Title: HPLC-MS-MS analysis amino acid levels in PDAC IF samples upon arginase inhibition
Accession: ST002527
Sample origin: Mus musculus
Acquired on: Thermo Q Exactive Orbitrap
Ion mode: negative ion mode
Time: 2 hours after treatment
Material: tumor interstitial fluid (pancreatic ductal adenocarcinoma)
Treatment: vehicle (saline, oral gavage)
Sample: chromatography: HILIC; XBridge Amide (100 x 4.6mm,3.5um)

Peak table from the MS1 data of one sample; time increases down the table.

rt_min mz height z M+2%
3.58 456.2036 5.3e5 - -
3.58 401.2113 3.2e5 - -
3.58 295.2645 2.8e5 - -
3.58 326.2703 2.4e5 - -
3.58 301.1846 2.1e5 - -
3.58 70.8178 1.8e5 - -
3.60 343.2855 6.1e5 - -
3.60 379.2268 5.3e5 - -
3.60 381.2423 5.2e5 - -
3.60 463.3280 3.3e5 - -
3.60 439.2825 2.6e5 - -
3.60 341.2703 2.6e5 - -
3.60 223.1341 2.3e5 - -
3.60 293.0161 2.1e5 - -
3.60 151.0613 1.9e5 - -
3.60 70.3138 1.7e5 - -
3.60 164.0719 1.6e5 - -
3.60 187.0979 1.6e5 - -
3.63 377.2106 6.4e5 1 -
3.63 249.1534 5.9e5 - -
3.63 417.6326 5.7e5 - -
3.63 368.2470 5.6e5 - -
3.63 339.2101 4.5e5 - -
3.63 283.2807 4.4e5 - -
3.63 361.2359 4.4e5 - -
3.63 173.9910 4.3e5 - -
3.63 303.2513 3.8e5 - -
3.63 339.2548 3.1e5 - -
3.63 489.2125 2.9e5 - -
3.63 93.0342 2.8e5 - -
3.63 355.3225 2.7e5 - -
3.63 315.0645 2.3e5 - -
3.63 230.9970 2.2e5 - -
3.63 363.2520 2.1e5 - -
3.63 206.1632 2.1e5 - -
3.63 69.8099 2.0e5 - -
3.63 291.0798 1.8e5 - -
3.63 216.0560 1.7e5 - -
3.65 236.0964 6.9e5 - -
3.65 165.0194 4.1e5 - -
3.65 171.1029 3.4e5 - -
3.65 239.1291 3.1e5 - -
3.65 287.1689 2.9e5 - -
3.65 361.0015 2.9e5 - -
3.65 315.2096 2.2e5 - -
3.67 337.2365 6.8e5 1 -
3.67 235.1377 5.0e5 - -
3.67 63.8097 3.6e5 - -
3.67 275.2017 3.3e5 - -
3.67 385.2367 2.8e5 - -
3.67 375.2216 2.7e5 - -
3.67 417.3852 2.4e5 - -
3.67 298.2388 2.2e5 - -
3.67 92.9281 2.1e5 - -
3.67 349.2057 2.0e5 - -
3.67 134.8652 1.7e5 - -
3.67 120.0699 1.5e5 - -
3.67 279.2867 1.5e5 - -
3.67 94.9251 1.3e5 - -
3.67 173.0038 1.2e5 - -
3.67 377.2376 1.2e5 - -
3.70 347.2594 6.8e5 1 -
3.70 351.2208 4.9e5 - -
3.70 299.2018 3.1e5 - -
3.70 351.1948 2.7e5 - -
3.70 255.2550 2.6e5 - -
3.70 91.0302 2.4e5 - -
3.70 255.1201 2.2e5 - -
3.70 313.2386 2.2e5 - -
3.70 126.9051 2.1e5 - -
3.70 283.2034 1.8e5 - -
3.70 193.0872 1.7e5 - -
3.70 110.8990 1.6e5 - -
3.70 383.2368 1.5e5 - -
3.70 301.2388 9.0e4 - -
3.72 255.3831 2.7e5 - -
3.72 379.2056 2.4e5 - -
3.72 273.1527 2.1e5 - -
3.72 157.0872 1.5e5 - -
3.72 255.0098 1.4e5 - -
3.72 133.0063 1.2e5 - -
3.72 327.2907 9.7e4 - -
3.72 333.1923 9.1e4 - -
3.74 345.2438 4.8e5 - -
3.74 323.2594 3.8e5 - -
3.74 407.0072 2.8e5 - -
3.74 247.1702 2.6e5 - -
3.74 221.1220 2.5e5 - -
3.74 255.1248 2.2e5 - -
3.74 138.0198 2.1e5 - -
3.74 237.1861 1.4e5 - -
3.74 299.0261 1.3e5 - -
3.74 461.1813 1.3e5 - -
3.74 325.2754 1.2e5 - -
3.74 82.0301 8.6e4 - -
3.74 323.1634 6.8e4 - -
3.76 213.1862 7.7e5 1 -
3.76 321.2439 7.6e5 1 -
3.76 213.9640 5.3e5 - -
3.76 165.9792 4.7e5 - -
3.76 431.0512 2.2e5 - -
3.76 430.0148 1.7e5 - -
3.76 417.0006 1.4e5 - -
3.76 283.2284 1.2e5 - -
3.76 333.2205 9.5e4 - -
3.79 188.0025 5.0e5 - -
3.79 317.2129 2.8e5 - -
3.79 344.1545 2.6e5 1 -
3.79 307.2283 1.9e5 - -
3.79 239.0924 1.5e5 - -
3.79 155.0715 1.0e5 - -
3.79 169.0872 5.4e4 - -
3.81 400.0035 4.2e5 - -
3.81 151.0402 3.7e5 - -
3.81 211.1706 2.7e5 - -
3.81 169.8775 1.5e5 - -
3.81 150.0020 1.3e5 - -
3.81 277.1448 9.9e4 - -
3.81 207.1062 5.5e4 - -
3.81 211.0977 4.3e4 - -
3.84 293.2124 7.3e5 1 -
3.84 339.1454 3.8e5 - -
3.84 221.1549 3.8e5 1 -
3.84 405.2290 2.8e5 - -
3.84 177.1650 1.1e5 - -
3.84 128.0531 8.0e4 - -
3.84 113.0609 6.2e4 - -
3.84 173.1184 6.1e4 - -
3.84 201.1134 5.0e4 - -
3.84 321.1560 4.6e4 - -
3.86 112.9856 8.6e5 - -
3.86 305.1608 7.1e5 1 -
3.86 249.1495 1.5e5 - -
3.86 473.3634 5.8e4 - -
3.86 447.3485 4.9e4 - -
3.89 249.0325 2.0e5 - -
3.89 245.1398 1.2e5 - -
3.89 209.1549 9.5e4 - -
3.89 162.9030 3.5e4 - -
3.91 148.9066 2.7e5 - -
3.91 167.8778 2.6e5 - -
3.91 185.1549 1.8e5 - -
3.91 331.2050 1.5e5 - -
3.91 171.8745 8.1e4 - -
3.91 185.0821 7.5e4 - -
3.91 455.0134 6.5e4 - -
3.91 404.0164 4.2e4 - -
3.91 333.2022 4.0e4 - -
3.94 120.9013 1.1e5 - -
3.94 255.1972 1.1e5 - -
3.94 193.0909 1.0e5 - -
3.94 281.1164 1.0e5 - -
3.94 183.1029 9.2e4 - -
3.94 164.8911 6.6e4 - -
3.94 285.2441 6.2e4 - -
3.94 146.0249 5.2e4 - -
3.94 417.3767 4.9e4 - -
3.94 225.1498 4.5e4 - -
3.96 123.0453 5.1e5 1 -
3.96 376.9968 5.0e5 1 37
3.96 116.9072 3.1e5 - -
3.96 335.2233 2.9e5 1 -
3.96 281.2126 2.8e5 1 -
3.96 118.9042 2.8e5 - -
3.96 239.9974 2.5e5 - -
3.96 417.1564 1.9e5 - -
3.96 359.2237 1.7e5 1 -
3.96 68.9958 1.5e5 - -
3.96 257.1759 1.4e5 - -
3.96 291.1453 1.3e5 - -
3.96 268.7787 1.2e5 - -
3.96 270.7786 9.6e4 - -
3.96 175.1494 7.5e4 - -
3.96 219.1391 3.7e4 - -
3.99 447.1349 6.8e5 1 -
3.99 243.1966 6.6e5 1 -
3.99 361.2387 3.1e5 1 -
3.99 315.1733 1.9e5 - -
3.99 377.1747 1.1e5 - -
3.99 436.3234 1.0e5 - -
3.99 453.1325 8.7e4 - -
3.99 156.9979 8.6e4 - -
3.99 317.1707 7.2e4 - -
3.99 477.1762 7.0e4 - -
3.99 313.1810 5.2e4 - -
3.99 307.2044 4.9e4 - -
3.99 293.1163 4.8e4 - -
3.99 207.1392 4.2e4 - -
3.99 110.0248 3.9e4 - -
3.99 121.0393 3.5e4 - -
4.01 148.9067 7.5e5 - -
4.01 171.1392 7.3e5 1 -
4.01 157.8722 6.3e5 - -
4.01 178.8806 3.6e5 - -
4.01 160.8971 2.4e5 - -
4.01 162.8942 2.1e5 - -
4.01 180.8791 1.4e5 - -
4.01 159.8696 1.4e5 - -
4.01 165.1287 1.4e5 - -
4.01 361.2003 1.1e5 - -
